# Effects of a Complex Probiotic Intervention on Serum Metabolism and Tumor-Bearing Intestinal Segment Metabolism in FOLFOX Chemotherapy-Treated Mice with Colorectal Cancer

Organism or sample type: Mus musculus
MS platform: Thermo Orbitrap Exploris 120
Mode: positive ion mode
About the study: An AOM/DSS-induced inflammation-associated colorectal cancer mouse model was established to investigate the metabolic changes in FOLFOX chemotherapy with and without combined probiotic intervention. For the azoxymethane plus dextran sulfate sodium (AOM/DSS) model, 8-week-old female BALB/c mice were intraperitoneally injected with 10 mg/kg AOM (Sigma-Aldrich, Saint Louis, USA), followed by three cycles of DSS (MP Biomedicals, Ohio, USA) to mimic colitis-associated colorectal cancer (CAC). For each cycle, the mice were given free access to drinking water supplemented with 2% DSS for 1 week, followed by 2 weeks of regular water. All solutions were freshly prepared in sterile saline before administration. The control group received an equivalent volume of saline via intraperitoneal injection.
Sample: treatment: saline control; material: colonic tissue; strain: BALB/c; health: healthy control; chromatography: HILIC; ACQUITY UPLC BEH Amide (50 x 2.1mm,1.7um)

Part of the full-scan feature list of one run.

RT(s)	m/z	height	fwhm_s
235	389.178	8.6e5	3
235	778.145	7.8e5	2
235	120.065	7.5e5	43
235	217.082	7.4e5	3
235	800.126	6.5e5	3
235	325.999	5.6e5	5
235	579.037	5.5e5	3
235	585.045	4.5e5	3
235	557.054	4.2e5	3
235	474.267	3.4e5	3
235	88.039	3.4e5	11
235	334.172	2.8e5	4
235	249.107	2.7e5	4
235	123.055	2.1e5	48
235	539.139	1.8e5	5
236	336.087	3.2e6	4
236	243.109	1.8e6	3
236	598.306	5.5e5	7
236	290.208	4.6e5	4
236	342.166	4.0e5	3
236	218.077	4.0e5	3
236	188.091	3.3e5	3
236	98.984	3.3e5	4
236	364.026	2.2e5	5
236	300.006	2.1e5	3
237	660.107	2.0e6	3
237	228.027	1.6e6	5
237	300.155	1.6e6	4
237	323.102	1.6e6	4
237	322.071	1.4e6	3
237	682.089	1.1e6	3
237	349.100	1.0e6	3
237	288.065	9.2e5	3
237	286.139	5.9e5	3
237	249.119	5.9e5	4
237	377.074	5.7e5	3
237	391.194	5.5e5	2
237	309.129	5.4e5	3
237	487.072	5.1e5	3
237	343.234	4.8e5	5
237	272.124	4.3e5	3
237	338.145	4.0e5	16
237	210.016	3.9e5	4
237	582.148	3.7e5	3
237	351.096	3.7e5	3
237	826.442	3.5e5	3
237	258.086	3.5e5	4
237	530.304	3.4e5	3
237	604.130	3.4e5	3
237	331.111	3.1e5	3
237	628.081	2.9e5	3
237	371.192	2.6e5	5
237	509.055	2.5e5	3
237	381.213	2.4e5	5
237	222.097	2.3e5	3
237	377.216	2.0e5	5
237	531.037	1.8e5	3
237	205.082	2.1e6	5
237	345.084	1.9e6	5
237	430.704	8.4e5	3
237	361.058	8.0e5	4
237	250.009	7.6e5	5
237	302.134	5.8e5	3
237	343.209	4.8e5	7
237	210.134	3.3e5	7
237	1041.520	2.8e5	3
237	427.205	2.4e5	3
237	231.108	2.2e5	5
237	329.171	1.9e5	3
237	191.103	1.8e5	3
238	303.177	1.4e6	3
238	203.150	7.8e5	15
238	262.176	5.1e5	4
238	367.066	3.0e5	3
238	209.128	2.9e5	3
238	290.001	2.5e5	4
238	411.224	2.0e5	5
238	418.241	1.8e5	13
239	246.145	1.6e6	3
239	227.114	8.2e5	3
239	369.035	5.9e5	3
239	309.014	5.7e5	4
239	591.276	5.2e5	3
239	347.204	4.7e5	9
239	537.143	3.4e5	3
239	409.027	3.2e5	3
239	373.219	2.7e5	5
239	351.024	2.5e5	3
239	391.017	2.2e5	3
239	245.124	2.1e5	3
239	271.103	2.1e5	7
239	133.097	2.0e5	13
239	284.086	1.8e5	6
239	266.160	1.8e5	4
239	374.203	2.1e6	3
239	274.103	2.1e6	4
239	317.193	8.6e5	3
239	367.197	4.8e5	8
239	244.093	3.3e5	3
239	275.135	2.6e5	3
239	357.177	2.3e5	6
239	423.966	2.2e5	4
239	306.130	2.1e5	5
240	229.118	2.7e6	4
240	521.101	9.0e5	3
240	401.984	5.7e5	4
240	304.060	3.5e5	4
240	417.959	3.1e5	3
240	503.257	2.5e5	3
240	344.053	1.9e5	7
241	565.138	2.7e6	3
241	231.097	1.5e6	5
241	142.938	1.3e6	4
241	262.888	1.1e6	3
241	447.220	8.7e5	3
241	293.098	8.0e5	2
241	278.862	7.9e5	3
241	158.912	5.4e5	3
241	398.812	3.2e5	3
241	382.837	3.0e5	3
241	202.997	2.9e5	4
241	218.975	2.7e5	3
241	294.835	2.6e5	3
241	440.061	2.0e5	3
241	412.113	9.4e5	4
241	341.182	5.7e5	15
241	381.115	5.2e5	3
241	164.045	3.1e5	14
241	587.121	2.9e5	3
241	414.065	1.8e5	3
242	276.119	1.5e6	4
242	262.103	1.1e6	3
242	164.920	5.9e5	5
242	180.894	3.5e5	5
242	374.145	2.3e5	4
242	231.134	2.3e5	5
242	280.139	1.9e5	11
243	332.157	4.9e5	5
243	397.165	3.1e5	7
243	346.172	2.9e5	3
243	224.103	2.1e5	9
243	289.162	1.1e6	3
243	272.088	7.3e5	7
243	363.187	6.3e5	3
243	477.004	4.9e5	3
243	566.121	4.5e5	3
243	397.208	4.5e5	6
243	262.151	4.1e5	3
243	266.126	3.8e5	3
243	492.979	2.7e5	3
243	433.204	2.7e5	3
244	379.038	1.9e6	4
244	404.168	1.1e6	3
244	177.123	1.0e6	14
244	258.095	8.9e5	7
244	261.119	8.3e5	3
244	359.204	4.8e5	9
244	488.235	3.3e5	3
244	411.745	2.9e5	7
244	616.102	2.1e5	3
244	648.790	2.0e5	3
244	351.159	2.0e5	9
244	203.103	1.9e5	5
244	254.079	1.9e5	6
245	373.030	3.3e6	3
245	669.140	3.0e6	3
245	292.114	2.3e6	3
245	658.126	1.3e6	3
245	293.098	1.1e6	3
245	235.092	1.0e6	9
245	713.104	1.0e6	3
245	395.012	9.6e5	4
245	258.091	7.9e5	7
245	426.048	5.5e5	5
245	261.037	5.3e5	3
245	98.984	4.6e5	3
245	729.078	4.6e5	3
245	258.086	3.5e5	7
245	680.108	3.4e5	3
245	132.066	3.4e5	31
245	594.120	3.1e5	3
245	359.156	2.9e5	3
245	329.157	2.8e5	4
245	439.047	2.6e5	3
245	417.065	2.4e5	3
245	249.108	2.3e5	10
245	568.185	2.2e5	7
245	98.986	2.1e5	3
245	185.076	1.9e5	5
245	551.052	3.5e5	3
245	375.187	2.2e5	3
246	324.059	2.8e6	5
246	247.129	1.6e6	3
246	405.198	1.3e6	3
246	336.140	4.6e5	5
246	341.095	4.3e5	2
246	633.332	3.1e5	4
246	370.052	2.8e5	7
246	337.143	2.3e5	19
246	471.231	2.2e5	3
246	496.073	2.1e5	3
247	346.041	8.9e5	5
247	492.241	6.3e5	3
247	416.225	6.2e5	5
247	112.050	5.1e5	6
247	303.048	4.9e5	5
247	232.959	3.9e5	5
247	173.021	3.7e5	6
247	250.645	3.2e5	3
247	362.015	3.0e5	5
247	333.188	2.9e5	5
247	214.969	2.6e5	5
247	195.003	2.1e5	4
247	518.056	2.0e5	3
247	568.138	2.8e6	4
247	180.088	1.8e6	3
247	317.193	9.9e5	5
247	216.985	7.5e5	6
247	550.128	6.3e5	3
247	590.120	6.3e5	4
247	627.175	2.3e5	3
247	343.197	2.3e5	3
247	606.094	2.2e5	3
248	275.160	1.9e6	7
248	218.150	5.6e5	5
248	233.113	2.8e5	3
248	347.167	2.1e5	4
248	429.246	1.8e5	4
249	244.022	2.7e6	3
249	315.080	2.2e6	4
249	266.004	1.3e6	3
249	375.199	3.4e5	3
249	281.977	3.3e5	3
249	287.985	2.9e5	3
249	184.959	1.9e5	10
249	336.165	1.8e5	4
249	432.223	1.8e5	9
249	114.066	2.7e6	30
249	489.115	1.6e6	3
249	290.146	1.2e6	5
249	313.064	6.1e5	3
249	364.065	4.1e5	8
249	274.990	3.8e5	10
249	290.964	2.4e5	10
249	331.044	2.0e5	4
250	420.163	2.9e6	3
250	345.071	1.2e6	5
250	404.226	3.4e5	10
250	156.149	3.3e5	21
250	270.168	2.9e5	6
250	342.166	2.5e5	6
250	405.209	2.5e5	4
250	182.058	2.1e5	4
251	377.053	1.3e6	3
251	232.140	1.2e6	8
251	261.156	6.0e5	4
251	383.061	4.7e5	3
251	174.135	3.6e5	8
251	300.202	2.7e5	15
251	399.036	2.3e5	3
251	357.225	2.0e5	9
251	193.028	2.0e5	3
251	304.162	2.2e6	6
251	374.215	7.3e5	6
251	303.178	6.6e5	5
251	245.150	6.3e5	4
251	447.068	5.9e5	3
251	343.234	4.0e5	6
251	204.087	3.9e5	4
251	363.083	3.4e5	5
251	544.284	2.8e5	4
251	415.207	2.0e5	4
252	356.076	2.6e6	3
252	378.058	8.3e5	3
252	343.209	7.6e5	9
252	137.046	3.3e5	43
252	390.210	3.1e5	7
252	400.040	2.8e5	3
252	229.154	2.7e5	25
253	188.176	1.3e6	25
253	349.054	9.7e5	6
253	159.168	5.3e5	19
253	371.036	4.5e5	5
253	494.262	2.2e5	6
253	346.208	2.1e5	5
254	308.102	2.5e6	3
254	259.093	3.7e5	3
254	407.229	3.6e5	6
254	275.171	2.9e5	5
254	284.053	8.9e5	5
254	375.199	8.1e5	4
254	324.046	5.7e5	8
254	302.064	3.4e5	6
254	315.172	2.2e5	6
254	843.463	2.1e5	3
255	89.107	8.6e5	19
255	223.082	7.6e5	6
255	146.165	5.8e5	10
255	289.162	5.2e5	6
255	263.087	4.2e5	4
255	140.093	3.4e5	8
255	191.139	2.3e5	25
255	292.982	2.0e5	3
255	107.967	1.9e5	17
255	362.204	1.8e5	4
256	374.156	6.4e5	3
256	233.150	4.8e5	6
256	245.077	2.4e5	3
256	397.256	2.2e5	6
256	505.237	1.9e5	4
256	277.103	3.0e6	3
256	272.172	1.1e6	4
256	314.121	5.4e5	6
256	376.194	3.2e5	5
256	299.085	3.0e5	3
257	428.037	9.8e5	6
257	276.155	4.6e5	5
257	450.019	2.5e5	6
257	345.680	1.9e5	4
257	246.181	1.8e5	7
257	787.095	1.8e5	3
258	114.066	2.7e6	13
258	340.081	5.1e5	4
258	255.134	2.5e5	8
258	234.087	2.0e5	3
259	147.076	2.5e6	18
259	200.953	9.2e5	6
259	324.059	8.2e5	6
259	216.927	4.5e5	5
259	346.041	3.4e5	6
259	583.149	2.5e5	3
259	120.081	2.1e5	34
259	222.935	1.9e5	5
259	356.936	1.8e5	3
259	234.977	1.8e5	4
259	266.160	5.0e5	5
259	223.075	3.7e5	22
260	431.236	2.8e6	4
260	574.809	4.2e5	4
260	208.118	3.9e5	45
260	313.030	2.9e5	6
260	219.005	2.8e5	6
260	382.214	2.5e5	4
260	204.134	2.3e5	8
260	805.197	1.9e5	3
260	805.448	1.8e5	3
261	225.123	8.8e5	6
261	291.130	3.2e6	4
261	122.081	1.1e6	33
261	364.065	5.6e5	6
261	140.002	5.1e5	52
261	181.028	4.5e5	52
261	313.112	2.6e5	4
261	249.144	1.8e5	8
262	329.193	2.0e6	6
262	72.081	1.1e6	20
262	110.071	7.3e5	25
262	612.128	2.3e5	3
263	147.113	4.7e5	22
263	186.016	3.6e5	6
263	433.204	2.7e5	2
263	124.024	2.0e5	48
263	457.252	2.8e5	5
264	690.597	4.3e5	3
264	690.346	3.1e5	3
264	449.077	2.9e5	6
264	488.258	2.2e5	4
264	257.150	2.1e5	4
264	164.930	1.8e5	16
265	399.144	2.2e6	4
265	427.095	1.1e6	9
265	305.001	6.6e5	8
265	320.975	4.7e5	8
265	205.118	4.0e5	5
266	283.019	2.1e6	5
266	261.037	7.6e5	5
266	170.058	6.0e5	9
266	243.026	5.8e5	9
266	225.016	4.8e5	5
266	278.063	4.7e5	5
266	298.993	4.4e5	5
266	489.231	3.5e5	4
266	521.067	2.3e5	3
266	543.049	2.2e5	3
266	127.039	2.1e5	3
266	219.134	2.0e5	11
266	368.998	1.6e6	3
266	390.980	6.6e5	3
266	315.080	3.3e5	6
266	718.378	3.1e5	3
266	402.979	3.1e5	4
266	419.225	2.3e5	4
267	142.948	4.5e5	8
267	158.922	2.3e5	8
268	584.133	1.7e6	3
268	235.071	3.0e5	6
268	638.298	1.8e5	3
268	508.264	1.8e5	3
269	362.085	3.7e5	12
269	433.215	3.6e5	4
